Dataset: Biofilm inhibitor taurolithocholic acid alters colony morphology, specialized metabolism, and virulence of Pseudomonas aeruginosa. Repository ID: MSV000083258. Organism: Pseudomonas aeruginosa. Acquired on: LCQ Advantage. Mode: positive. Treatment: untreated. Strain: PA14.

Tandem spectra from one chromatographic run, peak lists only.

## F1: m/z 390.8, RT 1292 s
DOMINANT (above 40% of base peak) at m/z 278.6 166.6 148.9.
INTERMEDIATE (10-40%) at m/z 260.3.

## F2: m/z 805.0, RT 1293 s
DOMINANT (above 40% of base peak) at m/z 414.0 413.0.
INTERMEDIATE (10-40%) at m/z 805.0.
MINOR (below 10%) at m/z 787.1.

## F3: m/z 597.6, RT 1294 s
DOMINANT (above 40% of base peak) at m/z 541.0 485.1 361.6.
INTERMEDIATE (10-40%) at m/z 597.7 579.8 579.0 541.8 538.5 418.0 417.4 410.5 386.3 362.2 354.8 353.9 305.8 298.5 242.4 186.5.
MINOR (below 10%) at m/z 595.1 581.9 566.6 498.3 462.6 422.8 401.9 365.7 342.5.

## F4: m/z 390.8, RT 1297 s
DOMINANT (above 40% of base peak) at m/z 278.6 166.7 148.9.
INTERMEDIATE (10-40%) at m/z 260.5.
MINOR (below 10%) at m/z 259.7 112.5.

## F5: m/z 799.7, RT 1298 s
DOMINANT (above 40% of base peak) at m/z 770.6 703.9 642.3 641.3 631.7 603.1 440.9 369.7.
INTERMEDIATE (10-40%) at m/z 797.3 789.1 788.2 784.2 747.7 724.6 686.7 664.2 616.0 589.0 586.6 450.7 408.8 324.8.

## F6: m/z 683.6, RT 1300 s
DOMINANT (above 40% of base peak) at m/z 428.8 358.3.
INTERMEDIATE (10-40%) at m/z 428.1 404.0 354.8 340.8 284.8.
MINOR (below 10%) at m/z 678.4 625.7 600.6 566.8 487.9 460.4 383.2 372.2 356.5 325.1 294.8 268.9.

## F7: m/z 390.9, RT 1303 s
DOMINANT (above 40% of base peak) at m/z 278.6 166.6 148.8.
INTERMEDIATE (10-40%) at m/z 260.5 259.9.
MINOR (below 10%) at m/z 180.6 162.7 112.5.

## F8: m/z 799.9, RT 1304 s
DOMINANT (above 40% of base peak) at m/z 791.2 781.8 771.9 768.8 757.9 711.0 695.2 687.3 656.8.
INTERMEDIATE (10-40%) at m/z 800.1 770.3 763.2 754.9 753.9 719.2 701.1 641.3 622.6 560.6 529.5 409.7 285.8.
MINOR (below 10%) at m/z 686.2.

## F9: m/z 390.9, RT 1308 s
DOMINANT (above 40% of base peak) at m/z 278.6 166.7 148.9.
INTERMEDIATE (10-40%) at m/z 260.4.
MINOR (below 10%) at m/z 180.7 112.6.

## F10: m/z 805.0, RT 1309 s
DOMINANT (above 40% of base peak) at m/z 414.0 412.9.
INTERMEDIATE (10-40%) at m/z 805.1.
MINOR (below 10%) at m/z 803.4 769.1.

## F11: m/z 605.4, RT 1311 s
DOMINANT (above 40% of base peak) at m/z 549.2.
INTERMEDIATE (10-40%) at m/z 605.1 594.9 493.5 492.9 425.4.
MINOR (below 10%) at m/z 595.9 426.1 418.0 409.7 314.0.

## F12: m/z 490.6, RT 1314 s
DOMINANT (above 40% of base peak) at m/z 378.7.
INTERMEDIATE (10-40%) at m/z 471.4 409.8 395.1 266.7 265.8.
MINOR (below 10%) at m/z 491.0 481.4 440.4 394.5 377.1 363.2 313.8 284.7.
